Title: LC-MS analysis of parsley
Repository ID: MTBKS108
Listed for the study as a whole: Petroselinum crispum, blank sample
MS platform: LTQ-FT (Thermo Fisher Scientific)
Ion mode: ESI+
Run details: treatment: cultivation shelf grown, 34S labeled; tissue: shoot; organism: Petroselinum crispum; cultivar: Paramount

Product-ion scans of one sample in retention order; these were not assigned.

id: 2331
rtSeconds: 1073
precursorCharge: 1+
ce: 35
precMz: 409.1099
mz: [199.1953, 201.0904, 202.8793, 246.9976, 250.0949, 260.9804, 288.7781, 291.1065, 305.0876, 308.0760, 311.2328, 317.3036, 319.1146, 320.9792, 325.0419, 334.6582, 349.0247, 363.0808, 364.3720, 373.1224, 381.2464, 391.0674]
intensity: [31, 60, 40, 138, 40, 136, 112, 69, 165, 34, 80, 43, 69, 280, 70, 50, 116, 867, 56, 56, 65, 999]

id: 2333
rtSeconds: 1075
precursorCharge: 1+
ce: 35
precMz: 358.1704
mz: [114.9674, 258.0416, 258.9179, 295.0668, 339.6804, 340.7509]
intensity: [62, 41, 327, 800, 138, 999]

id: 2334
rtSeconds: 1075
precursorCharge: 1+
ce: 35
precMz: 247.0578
mz: [86.1057, 149.1298, 156.1532, 168.9930, 172.0307, 173.0011, 185.0218, 186.9940, 201.0315, 203.2050, 211.0125, 218.0510, 225.9562, 228.2687, 229.1164, 232.0631]
intensity: [136, 88, 34, 69, 39, 89, 139, 54, 353, 77, 46, 37, 46, 318, 999, 236]

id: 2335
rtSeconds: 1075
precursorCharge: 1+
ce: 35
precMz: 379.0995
mz: [181.1526, 231.0301, 336.0263, 361.3239, 362.3940]
intensity: [35, 60, 999, 67, 74]

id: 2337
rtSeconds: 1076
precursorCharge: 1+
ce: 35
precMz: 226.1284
mz: [162.8844, 180.1535, 190.9563, 208.1003, 208.8738]
intensity: [105, 42, 75, 218, 999]

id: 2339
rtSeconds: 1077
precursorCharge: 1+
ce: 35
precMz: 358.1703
mz: [208.8004, 258.7227, 295.0385, 340.6757]
intensity: [85, 319, 937, 999]

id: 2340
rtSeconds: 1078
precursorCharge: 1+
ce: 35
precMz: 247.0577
mz: [85.9133, 122.8315, 153.1263, 156.1227, 163.1776, 169.0552, 171.0552, 175.1390, 177.0572, 187.0995, 200.8528, 203.0494, 205.9907, 210.0205, 211.0551, 215.0701, 217.1070, 227.9484, 228.9708, 232.0502]
intensity: [87, 30, 43, 57, 34, 73, 61, 46, 39, 139, 427, 38, 32, 36, 45, 52, 41, 132, 999, 238]

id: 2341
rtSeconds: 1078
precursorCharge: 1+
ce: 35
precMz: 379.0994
mz: [278.1061, 325.1222, 334.0790, 336.0768, 360.2942]
intensity: [75, 31, 80, 999, 42]

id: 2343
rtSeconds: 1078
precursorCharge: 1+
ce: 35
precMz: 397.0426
mz: [217.0497, 246.9838, 249.0638, 261.0547, 262.9705, 273.0068, 280.8976, 289.0894, 291.1494, 305.0454, 306.9775, 308.9351, 332.3864, 335.1547, 351.0450, 353.1137, 360.9539, 378.4679, 379.1376]
intensity: [49, 43, 542, 549, 596, 99, 320, 81, 32, 34, 999, 218, 44, 745, 521, 46, 98, 72, 940]

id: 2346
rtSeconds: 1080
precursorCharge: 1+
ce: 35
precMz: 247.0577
mz: [86.0451, 123.0815, 155.9355, 157.0715, 163.0616, 169.1140, 172.1036, 176.8730, 186.9314, 188.9943, 200.9862, 203.2573, 205.1547, 217.2209, 219.0762, 224.1189, 229.1470, 231.9835, 242.9038]
intensity: [112, 38, 38, 38, 100, 48, 33, 75, 60, 36, 218, 40, 59, 43, 100, 71, 999, 122, 36]

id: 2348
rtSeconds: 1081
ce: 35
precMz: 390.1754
mz: [136.0347, 155.0010, 162.9680, 165.0969, 182.0307, 196.9987, 220.2570, 286.1937, 294.1606, 294.9162, 300.2964, 302.2266, 312.1159, 324.2324, 327.8357, 343.6807, 373.0831, 375.4291]
intensity: [56, 45, 217, 218, 999, 67, 72, 937, 132, 94, 45, 478, 61, 115, 45, 72, 126, 56]

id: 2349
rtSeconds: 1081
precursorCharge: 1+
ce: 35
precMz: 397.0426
mz: [217.1119, 249.0054, 260.9807, 262.8889, 272.9705, 279.0463, 280.9611, 288.9878, 306.9089, 308.0708, 308.9191, 335.1551, 351.0997, 361.0247, 367.0651, 378.9687]
intensity: [71, 383, 420, 499, 81, 37, 344, 70, 999, 64, 252, 644, 445, 76, 40, 783]

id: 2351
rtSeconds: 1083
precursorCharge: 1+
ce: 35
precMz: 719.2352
mz: [425.4109, 439.3094, 620.9625, 658.9525]
intensity: [999, 859, 719, 984]

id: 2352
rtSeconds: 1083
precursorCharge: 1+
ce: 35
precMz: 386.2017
mz: [177.8867, 182.0039, 232.2714, 239.2467, 259.0488, 274.3450, 282.1876, 283.3235, 324.4026, 366.1757, 368.3266, 369.2789, 377.0977]
intensity: [195, 999, 303, 129, 140, 168, 346, 196, 711, 183, 278, 304, 143]

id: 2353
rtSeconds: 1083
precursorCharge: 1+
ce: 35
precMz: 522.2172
mz: [165.0088, 165.9350, 182.0399, 183.1059, 244.9831, 333.2211, 346.7689, 352.3158, 362.3133, 379.0449, 403.3658, 419.0835, 423.1396, 441.8720, 505.2520, 506.4084]
intensity: [261, 86, 999, 755, 44, 112, 45, 97, 66, 44, 44, 174, 76, 189, 141, 71]

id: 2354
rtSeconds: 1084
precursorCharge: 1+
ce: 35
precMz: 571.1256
mz: [363.0496, 395.0282, 397.0084, 553.2307]
intensity: [187, 999, 42, 66]

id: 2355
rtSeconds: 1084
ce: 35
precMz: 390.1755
mz: [136.0624, 162.8853, 165.0793, 182.0084, 220.0235, 286.0838, 290.9441, 300.0645, 302.0694, 324.1137, 327.1526, 348.9056, 358.0824, 371.2759, 372.1779]
intensity: [67, 95, 194, 988, 109, 999, 55, 67, 940, 268, 85, 85, 144, 169, 135]

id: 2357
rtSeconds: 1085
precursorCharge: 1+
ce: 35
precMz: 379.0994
mz: [180.9173, 182.1642, 213.0926, 247.2109, 250.0716, 262.9241, 270.7818, 274.2791, 277.0822, 288.9308, 296.9022, 301.1859, 319.1664, 333.2833, 334.3322, 343.2231, 360.0166, 361.1898]
intensity: [229, 163, 125, 94, 102, 109, 94, 86, 423, 210, 56, 138, 146, 217, 87, 95, 79, 999]

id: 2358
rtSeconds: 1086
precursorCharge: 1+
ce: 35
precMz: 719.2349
mz: [320.9985, 393.1589, 527.3220, 571.4346, 585.9649, 620.8290]
intensity: [729, 928, 719, 999, 511, 650]

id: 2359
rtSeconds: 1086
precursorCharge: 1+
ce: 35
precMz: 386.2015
mz: [177.9372, 181.9989, 221.8983, 238.8769, 254.2665, 257.7241, 297.2714, 345.0557, 354.2211, 367.8542]
intensity: [159, 999, 146, 121, 147, 158, 172, 132, 119, 172]

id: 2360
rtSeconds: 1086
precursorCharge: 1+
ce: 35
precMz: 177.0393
mz: [94.8799, 128.9266, 140.8711, 158.8222]
intensity: [52, 75, 999, 43]

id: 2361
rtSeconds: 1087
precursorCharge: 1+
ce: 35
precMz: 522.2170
mz: [165.0190, 165.9795, 182.0979, 183.0581, 352.4285, 353.0980, 376.9058, 400.4423, 422.8694, 425.1993, 462.8796, 505.2361]
intensity: [149, 167, 999, 494, 71, 40, 34, 60, 67, 83, 44, 44]

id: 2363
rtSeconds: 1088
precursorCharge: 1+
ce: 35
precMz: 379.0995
mz: [127.1367, 180.9910, 182.1492, 197.9251, 216.0312, 217.0161, 220.1157, 243.1207, 253.2964, 263.0129, 274.9650, 289.2816, 290.9994, 298.8716, 312.7831, 319.1082, 331.0429, 333.3503, 350.9794, 360.9780, 361.6874]
intensity: [95, 671, 74, 94, 151, 103, 86, 333, 69, 203, 127, 94, 132, 86, 172, 119, 246, 481, 86, 999, 60]

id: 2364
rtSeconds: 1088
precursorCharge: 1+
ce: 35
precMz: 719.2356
mz: [379.1586, 549.1612, 584.9492, 639.2900]
intensity: [844, 999, 627, 738]

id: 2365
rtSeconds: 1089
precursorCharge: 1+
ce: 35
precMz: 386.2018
mz: [165.1109, 182.1511, 184.9737, 254.1309, 259.1262, 267.1824, 281.9649, 294.9654, 343.3472, 344.8970, 367.4052, 368.2313]
intensity: [466, 999, 273, 225, 269, 298, 932, 549, 322, 298, 419, 937]

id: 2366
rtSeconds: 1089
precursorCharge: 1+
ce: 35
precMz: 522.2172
mz: [165.8988, 182.0163, 182.9989, 347.2610, 353.1953, 417.6522, 433.5262, 434.9965, 459.1907, 476.7357]
intensity: [100, 999, 431, 61, 58, 50, 59, 56, 31, 110]

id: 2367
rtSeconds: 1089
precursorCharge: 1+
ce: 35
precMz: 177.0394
mz: [94.8780, 128.9113, 140.8924, 158.7976]
intensity: [54, 65, 999, 42]

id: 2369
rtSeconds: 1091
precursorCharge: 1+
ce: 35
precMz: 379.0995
mz: [180.9998, 220.0426, 246.9168, 262.9135, 275.1950, 279.1953, 288.1952, 288.9089, 306.9921, 317.1118, 323.3169, 332.9318, 334.3894, 342.9402, 351.2281, 361.1873]
intensity: [201, 100, 101, 130, 111, 240, 101, 110, 140, 157, 161, 130, 91, 81, 65, 999]

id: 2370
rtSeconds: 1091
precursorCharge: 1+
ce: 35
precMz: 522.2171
mz: [165.0153, 182.0220]
intensity: [148, 999]

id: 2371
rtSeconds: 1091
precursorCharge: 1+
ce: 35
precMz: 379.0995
mz: [130.0559, 191.1739, 200.9684, 219.0546, 301.8171, 319.0764, 332.7996, 335.0814, 337.0910, 345.0183, 363.0978]
intensity: [107, 36, 316, 374, 36, 129, 80, 52, 47, 192, 999]
